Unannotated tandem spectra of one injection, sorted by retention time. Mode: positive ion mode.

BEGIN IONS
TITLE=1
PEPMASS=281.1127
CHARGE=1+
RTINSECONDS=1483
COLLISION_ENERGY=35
119.9406 999
263.1022 121
264.1705 73
END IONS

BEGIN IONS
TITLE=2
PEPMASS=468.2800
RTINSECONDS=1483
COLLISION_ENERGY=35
239.8757 51
270.1551 999
325.0590 98
353.0235 58
355.4205 152
423.9425 48
450.5244 404
451.3582 49
455.8855 70
459.1343 55
461.7009 446
END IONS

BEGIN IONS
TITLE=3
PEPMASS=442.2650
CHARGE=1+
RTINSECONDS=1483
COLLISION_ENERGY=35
219.1739 40
244.1414 999
245.1729 973
246.1677 78
274.1860 169
425.2852 77
426.3032 259
427.2774 96
END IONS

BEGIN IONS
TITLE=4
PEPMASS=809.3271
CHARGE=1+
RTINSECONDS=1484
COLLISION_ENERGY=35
373.2074 197
380.1619 99
398.1433 61
430.2532 52
527.2922 104
544.7042 52
545.3049 625
546.3455 132
627.3041 79
644.3486 199
645.3943 101
646.4698 55
662.3181 181
663.3665 54
773.4052 86
774.3914 148
791.3881 999
792.4140 469
END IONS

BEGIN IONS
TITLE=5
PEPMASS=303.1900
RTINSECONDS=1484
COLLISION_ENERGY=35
156.0557 999
285.1390 218
END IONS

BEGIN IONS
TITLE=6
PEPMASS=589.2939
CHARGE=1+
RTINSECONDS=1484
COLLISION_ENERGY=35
361.2891 52
441.2666 177
458.2773 999
459.2745 85
476.2548 693
570.3690 81
571.3785 245
572.4077 397
END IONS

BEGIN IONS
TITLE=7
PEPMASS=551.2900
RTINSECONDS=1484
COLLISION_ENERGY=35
259.1650 87
276.1053 83
287.1494 102
404.3623 61
414.4833 82
415.4261 162
432.2923 316
433.2654 96
450.3801 449
472.4131 250
489.3441 649
507.3165 125
516.4630 66
532.8374 124
533.6243 415
534.4078 999
535.3929 55
542.1800 78
END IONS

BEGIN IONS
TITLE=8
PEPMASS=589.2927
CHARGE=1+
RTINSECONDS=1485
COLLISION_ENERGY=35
361.3685 55
441.2792 175
458.2773 999
459.3422 82
476.3162 637
570.2966 46
571.3760 203
572.3824 364
END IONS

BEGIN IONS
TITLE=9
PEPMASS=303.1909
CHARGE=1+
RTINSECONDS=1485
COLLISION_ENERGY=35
156.0562 999
257.2066 42
285.1498 235
END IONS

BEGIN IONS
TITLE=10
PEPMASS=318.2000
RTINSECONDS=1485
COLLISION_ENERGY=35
185.0207 93
205.0726 393
213.1112 999
223.1140 123
229.1530 390
300.1700 482
309.0748 71
309.7410 41
END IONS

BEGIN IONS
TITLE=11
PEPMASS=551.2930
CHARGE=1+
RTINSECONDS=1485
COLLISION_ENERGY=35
259.1148 75
276.0946 66
287.1368 124
304.1719 48
404.4572 70
414.2255 79
415.3497 168
432.3530 261
433.3922 112
450.3499 486
472.3983 185
489.3353 596
507.3782 138
516.4267 99
532.5027 143
533.3834 346
534.3633 999
541.5736 60
END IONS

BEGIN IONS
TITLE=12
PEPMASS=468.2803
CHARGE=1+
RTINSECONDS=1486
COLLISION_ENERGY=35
240.0155 41
270.1465 999
353.1697 73
450.3182 149
456.0804 72
456.8144 47
461.7730 244
END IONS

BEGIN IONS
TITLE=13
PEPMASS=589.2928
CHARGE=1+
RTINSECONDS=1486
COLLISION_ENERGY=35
361.3698 50
441.3098 155
458.2871 999
459.3059 95
476.3194 638
571.3839 142
572.3794 368
END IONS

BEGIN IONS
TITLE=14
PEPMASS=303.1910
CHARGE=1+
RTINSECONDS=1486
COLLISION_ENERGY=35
156.0463 999
285.1279 235
END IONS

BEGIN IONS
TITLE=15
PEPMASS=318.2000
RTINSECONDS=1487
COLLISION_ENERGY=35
185.1445 53
205.0171 469
213.0955 999
223.2160 80
229.1178 388
244.2125 41
273.8163 48
300.2001 513
301.2353 45
309.0421 161
310.0214 55
END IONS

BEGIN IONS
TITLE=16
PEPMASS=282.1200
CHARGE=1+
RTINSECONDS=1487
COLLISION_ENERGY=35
150.0853 999
END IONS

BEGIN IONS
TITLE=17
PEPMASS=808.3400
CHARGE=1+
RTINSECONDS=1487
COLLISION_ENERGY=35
373.2609 328
430.2570 230
487.3677 109
543.4595 111
544.3336 386
609.4000 82
626.3347 157
627.3283 86
643.3106 289
644.2574 178
661.3577 332
755.3725 140
772.4968 98
773.3887 279
774.4357 79
789.6522 226
790.3785 974
791.4433 999
END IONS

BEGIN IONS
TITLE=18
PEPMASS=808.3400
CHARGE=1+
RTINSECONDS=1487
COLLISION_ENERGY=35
373.2725 265
430.2826 218
509.3423 105
527.2111 90
543.4407 93
544.3710 463
609.3296 103
626.2833 155
627.2639 91
643.3206 267
644.2977 232
661.4369 270
755.3625 120
772.3087 145
773.3280 285
789.6884 216
790.4668 908
791.4583 999
END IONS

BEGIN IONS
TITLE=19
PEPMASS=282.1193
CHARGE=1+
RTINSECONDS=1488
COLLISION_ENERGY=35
149.9915 999
END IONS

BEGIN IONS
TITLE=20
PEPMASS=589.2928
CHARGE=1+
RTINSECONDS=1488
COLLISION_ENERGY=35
361.2231 52
441.2360 140
458.2618 999
459.2712 243
476.2960 535
477.3062 123
571.3989 62
572.3834 332
573.3984 101
END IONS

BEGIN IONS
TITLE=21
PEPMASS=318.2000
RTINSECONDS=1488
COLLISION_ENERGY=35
185.1860 67
186.7984 44
205.0346 268
213.0058 999
223.1788 46
228.9424 304
300.1991 423
308.8041 127
END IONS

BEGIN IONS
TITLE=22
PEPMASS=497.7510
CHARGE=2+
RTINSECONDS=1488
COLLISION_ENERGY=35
243.0282 42
367.7546 263
376.8093 999
479.9789 62
488.6601 195
540.3895 65
752.4512 259
753.5908 47
END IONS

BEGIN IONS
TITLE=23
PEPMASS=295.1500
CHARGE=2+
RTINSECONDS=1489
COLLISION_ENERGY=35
132.0001 77
263.1339 67
272.1241 259
277.1414 109
286.0886 827
458.2674 999
END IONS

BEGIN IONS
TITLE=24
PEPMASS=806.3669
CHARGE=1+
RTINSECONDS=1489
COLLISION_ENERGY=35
373.3175 223
380.2164 74
430.3594 244
487.3389 86
509.0649 148
543.5386 80
544.3882 420
626.3732 187
643.4142 330
644.4130 246
661.3766 295
755.3406 155
772.3853 174
773.3698 369
774.4399 84
789.8570 303
790.4711 855
791.3979 999
END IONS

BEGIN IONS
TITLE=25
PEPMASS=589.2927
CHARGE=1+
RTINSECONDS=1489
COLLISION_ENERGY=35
361.3179 51
441.2582 141
458.3176 999
459.2742 248
476.2899 561
477.2925 112
571.4014 78
572.3807 323
573.3534 87
END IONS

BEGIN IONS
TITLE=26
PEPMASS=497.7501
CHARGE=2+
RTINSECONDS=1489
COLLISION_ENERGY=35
243.1453 50
367.8467 281
376.8656 999
479.7439 65
488.7091 180
540.4368 42
752.4612 233
753.4908 40
END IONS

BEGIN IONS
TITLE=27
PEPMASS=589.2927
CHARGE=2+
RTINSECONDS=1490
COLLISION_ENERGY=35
442.3320 77
458.3129 182
459.2996 463
460.3559 109
476.4922 101
477.3555 268
478.3495 61
485.4795 999
572.4638 86
573.4061 227
574.3300 41
END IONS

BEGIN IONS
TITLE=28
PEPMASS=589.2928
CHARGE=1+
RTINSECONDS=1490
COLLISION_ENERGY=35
361.3920 57
441.2485 134
458.2781 999
459.3199 254
476.3122 470
477.3317 105
571.4310 88
572.4081 308
573.3546 74
END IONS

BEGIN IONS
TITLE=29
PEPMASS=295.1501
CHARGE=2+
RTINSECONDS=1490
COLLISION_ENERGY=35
131.9383 85
263.1203 116
272.1284 303
277.1228 145
286.0416 862
458.2472 999
END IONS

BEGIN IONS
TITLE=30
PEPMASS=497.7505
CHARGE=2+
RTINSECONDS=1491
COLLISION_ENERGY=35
243.1051 42
367.8226 248
376.8279 999
479.7059 47
488.8025 154
540.3726 48
752.5089 235
END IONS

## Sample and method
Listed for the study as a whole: food metagenome, blank sample
Acquired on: LTQ-FT (Thermo Fisher Scientific)
This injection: food: Natto; organism: food metagenome
Project: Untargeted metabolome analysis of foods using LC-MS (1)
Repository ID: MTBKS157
